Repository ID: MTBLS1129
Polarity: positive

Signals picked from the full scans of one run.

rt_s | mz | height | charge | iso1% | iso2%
256 | 290.074 | 8.4e3 | - | - | -
256 | 272.933 | 6.7e3 | - | - | -
257 | 929.128 | 1.1e4 | - | - | -
257 | 470.137 | 6.6e3 | - | - | -
257 | 439.165 | 5.9e3 | - | - | -
257 | 786.419 | 5.5e3 | - | - | -
257 | 479.142 | 2.8e4 | 1 | 18 | 103
257 | 202.215 | 8.4e3 | - | - | -
259 | 851.782 | 6.8e3 | - | - | -
259 | 353.226 | 6.5e3 | - | - | -
259 | 261.110 | 4.0e4 | - | - | -
259 | 353.231 | 6.0e3 | - | - | -
260 | 262.236 | 1.0e4 | - | - | -
261 | 199.183 | 1.6e4 | - | - | -
261 | 758.570 | 5.8e3 | - | - | -
262 | 279.092 | 9.2e3 | - | - | -
263 | 430.297 | 5.6e4 | 1 | 25 | 5
263 | 252.636 | 3.8e4 | 2 | 27 | -
263 | 504.265 | 2.6e4 | 1 | 24 | -
263 | 488.294 | 2.1e4 | - | - | -
263 | 337.251 | 6.0e3 | - | - | -
264 | 414.298 | 1.3e4 | - | - | -
264 | 760.588 | 6.7e3 | - | - | -
265 | 246.151 | 2.4e4 | - | - | -
265 | 255.942 | 9.1e3 | - | - | -
266 | 112.978 | 1.1e4 | - | - | -
266 | 272.933 | 6.9e3 | - | - | -
267 | 208.944 | 5.9e3 | - | - | -
269 | 160.987 | 7.4e3 | - | - | -
269 | 464.281 | 6.5e3 | 1 | 31 | -
271 | 344.877 | 3.1e4 | - | - | -
271 | 279.096 | 1.0e4 | - | - | -
271 | 298.042 | 7.2e3 | - | - | -
274 | 557.219 | 1.3e4 | 1 | 31 | -
275 | 360.275 | 1.7e4 | 1 | 20 | -
276 | 143.998 | 2.8e4 | - | - | -
276 | 287.173 | 7.2e3 | - | - | -
277 | 758.567 | 6.1e3 | - | - | -
278 | 367.136 | 6.6e3 | - | - | -
279 | 250.177 | 1.1e4 | - | - | -
280 | 279.092 | 1.2e4 | - | - | -
281 | 232.927 | 6.4e3 | - | - | -
282 | 271.188 | 1.0e4 | - | - | -
283 | 247.176 | 5.9e3 | - | - | -
283 | 225.198 | 5.4e4 | 1 | 15 | -
283 | 272.933 | 7.3e3 | - | - | -
285 | 156.041 | 1.0e4 | - | - | -
285 | 165.047 | 6.2e3 | 2 | 17 | -
285 | 236.999 | 6.0e3 | - | - | -
288 | 260.169 | 5.9e3 | - | - | -
288 | 128.019 | 9.3e3 | - | - | -
289 | 279.096 | 9.1e3 | - | - | -
290 | 353.157 | 1.7e4 | 1 | 17 | -
291 | 130.967 | 2.5e4 | - | - | -
292 | 309.132 | 5.8e4 | - | - | -
292 | 218.151 | 5.4e3 | 1 | 22 | -
293 | 236.999 | 5.3e3 | - | - | -
293 | 128.951 | 1.3e4 | - | - | -
294 | 272.936 | 7.8e3 | - | - | -
294 | 299.183 | 3.4e4 | 1 | 12 | -
294 | 488.266 | 8.9e3 | 1 | 27 | -
294 | 472.298 | 8.1e3 | - | - | -
294 | 432.311 | 5.9e3 | 1 | 28 | -
295 | 230.249 | 3.9e4 | 1 | 14 | -
296 | 386.288 | 7.4e3 | 1 | 27 | -
298 | 237.002 | 5.7e3 | - | - | -
298 | 616.426 | 2.4e4 | 1 | 7 | -
298 | 614.179 | 2.0e4 | 1 | 35 | -
298 | 684.161 | 7.1e3 | 1 | 46 | -
298 | 348.081 | 6.6e3 | 2 | 47 | -
299 | 700.127 | 8.7e3 | 1 | 43 | -
299 | 357.083 | 6.4e3 | 2 | 42 | -
299 | 272.933 | 7.6e3 | - | - | -
299 | 288.291 | 7.3e3 | - | - | -
299 | 385.305 | 6.5e3 | - | - | -
301 | 488.268 | 1.1e4 | 1 | 29 | -
301 | 432.310 | 1.0e4 | 1 | 30 | -
301 | 244.638 | 7.9e3 | - | - | -
301 | 472.300 | 9.6e3 | 1 | 24 | -
302 | 272.260 | 8.2e3 | - | - | -
304 | 200.239 | 3.4e4 | 1 | 13 | -
305 | 255.942 | 1.0e4 | - | - | -
305 | 82.015 | 5.9e3 | - | - | -
305 | 288.291 | 2.3e4 | 1 | 20 | -
306 | 184.002 | 1.2e4 | - | - | -
306 | 232.930 | 6.3e3 | - | - | -
306 | 237.002 | 5.6e3 | - | - | -
306 | 97.992 | 3.9e4 | - | - | -
307 | 215.158 | 5.4e4 | 1 | 11 | -
307 | 535.204 | 2.4e4 | 1 | 23 | 107
307 | 318.107 | 1.2e4 | 1 | 20 | 53
307 | 272.936 | 8.1e3 | - | - | -
307 | 218.151 | 5.8e3 | - | - | -
308 | 158.961 | 9.7e3 | - | - | -
308 | 254.249 | 1.5e4 | 1 | 16 | -
309 | 254.246 | 1.4e4 | 1 | 17 | -
309 | 214.252 | 9.8e3 | - | - | -
310 | 239.966 | 8.1e3 | - | - | -
310 | 123.040 | 1.2e4 | - | - | -
310 | 350.986 | 6.9e3 | - | - | -
310 | 348.989 | 7.4e3 | - | - | -
311 | 388.306 | 5.2e4 | 1 | 20 | 3
311 | 327.178 | 1.0e4 | 1 | 16 | -
311 | 272.933 | 7.6e3 | - | - | -
312 | 256.299 | 6.4e3 | - | - | -
313 | 228.270 | 5.5e3 | - | - | -
313 | 230.246 | 2.4e4 | 1 | 14 | -
314 | 344.280 | 2.3e4 | - | - | -
314 | 272.936 | 8.5e3 | - | - | -
315 | 185.114 | 6.9e3 | - | - | -
316 | 232.930 | 5.7e3 | - | - | -
316 | 142.977 | 3.3e4 | - | - | -
316 | 255.945 | 1.2e4 | - | - | -
317 | 238.216 | 6.5e3 | - | - | -
317 | 839.463 | 8.2e3 | - | - | -
317 | 839.257 | 6.0e3 | 1 | 27 | -
317 | 839.661 | 6.5e3 | - | - | -
318 | 110.009 | 1.5e4 | - | - | -
318 | 218.151 | 5.3e3 | - | - | -
319 | 272.936 | 7.8e3 | - | - | -
319 | 280.263 | 3.4e4 | - | - | -
319 | 174.128 | 2.2e4 | 1 | 15 | -
320 | 141.001 | 1.0e4 | - | - | -
320 | 279.092 | 8.8e3 | - | - | -
320 | 298.274 | 5.4e3 | - | - | -
320 | 387.322 | 5.7e4 | 1 | 18 | 3
320 | 272.933 | 8.1e3 | - | - | -
321 | 324.235 | 1.1e4 | 1 | 21 | -
321 | 758.567 | 5.3e3 | - | - | -
322 | 236.999 | 5.3e3 | - | - | -
323 | 218.151 | 5.7e3 | - | - | -
325 | 437.193 | 2.3e4 | 1 | 25 | -
325 | 453.167 | 7.1e3 | 1 | 23 | -
325 | 414.323 | 1.1e4 | 1 | 26 | -
325 | 415.208 | 7.4e3 | 1 | 26 | -
326 | 279.092 | 8.6e3 | - | - | -
326 | 215.093 | 5.8e3 | - | - | -
326 | 429.369 | 2.3e4 | 1 | 24 | -
327 | 346.198 | 2.0e4 | 1 | 19 | -
327 | 459.465 | 4.3e4 | 1 | 5 | -
327 | 159.076 | 1.2e4 | - | - | -
327 | 325.138 | 1.1e4 | 1 | 19 | -
327 | 307.129 | 1.1e4 | 1 | 16 | -
327 | 238.611 | 9.3e3 | - | - | -
327 | 482.323 | 8.8e3 | 1 | 30 | -
327 | 230.122 | 6.8e3 | 1 | 26 | -
327 | 521.218 | 6.4e3 | 1 | 31 | -
328 | 459.632 | 6.3e3 | - | - | -
328 | 288.200 | 2.2e4 | 1 | 17 | -
329 | 414.335 | 1.5e4 | - | - | -
329 | 370.295 | 7.5e3 | - | - | -
330 | 337.234 | 5.5e3 | 1 | 18 | -
330 | 302.305 | 3.6e4 | 1 | 16 | -
330 | 468.308 | 2.5e4 | 1 | 20 | -
330 | 293.209 | 6.0e3 | - | - | -
331 | 279.096 | 4.5e4 | 1 | 14 | -
331 | 88.953 | 2.1e4 | - | - | -
331 | 362.887 | 2.1e4 | - | - | -
331 | 241.980 | 1.9e4 | - | - | -
331 | 198.939 | 1.4e4 | - | - | -
331 | 188.919 | 1.3e4 | - | - | -
331 | 318.878 | 1.1e4 | - | - | -
331 | 101.950 | 1.0e4 | - | - | -
331 | 316.053 | 9.8e3 | - | - | -
331 | 231.907 | 8.1e3 | - | - | -
331 | 214.091 | 5.2e4 | - | - | -
331 | 167.013 | 1.5e4 | - | - | -
331 | 457.230 | 1.3e4 | 1 | 25 | -
331 | 151.035 | 5.3e3 | - | - | -
331 | 158.027 | 2.9e4 | - | - | -
331 | 539.208 | 1.3e4 | 1 | 22 | -
332 | 414.323 | 9.1e3 | - | - | -
332 | 143.996 | 2.1e4 | - | - | -
333 | 318.298 | 1.0e4 | 1 | 21 | -
333 | 272.200 | 1.8e4 | - | - | -
333 | 459.380 | 7.3e3 | 1 | 30 | -
335 | 288.200 | 2.5e4 | 1 | 16 | 5
335 | 455.385 | 9.2e3 | 1 | 29 | -
336 | 426.261 | 7.8e3 | - | - | -
337 | 382.315 | 1.7e4 | 1 | 21 | -
337 | 175.133 | 8.2e3 | - | - | -
338 | 253.633 | 6.0e4 | - | - | -
338 | 490.290 | 2.6e4 | 1 | 19 | -
338 | 468.531 | 1.3e4 | - | - | -
338 | 552.262 | 1.3e4 | 1 | 27 | -
338 | 262.637 | 9.9e3 | - | - | -
338 | 295.608 | 8.2e3 | 2 | 34 | -
338 | 104.108 | 4.9e4 | 1 | 5 | -
339 | 263.201 | 2.0e4 | - | - | -
339 | 370.295 | 5.7e3 | - | - | -
341 | 518.321 | 1.7e4 | 1 | 25 | -
341 | 494.323 | 5.1e4 | 1 | 21 | 4
341 | 228.270 | 2.0e4 | 1 | 16 | -
341 | 266.641 | 1.3e4 | - | - | -
341 | 542.322 | 5.3e3 | 1 | 32 | -
342 | 266.638 | 1.3e4 | 2 | 27 | -
343 | 300.289 | 3.3e4 | 1 | 20 | 3
343 | 322.270 | 1.6e4 | 1 | 22 | -
343 | 284.292 | 1.4e4 | - | - | -
343 | 264.268 | 6.3e3 | - | - | -
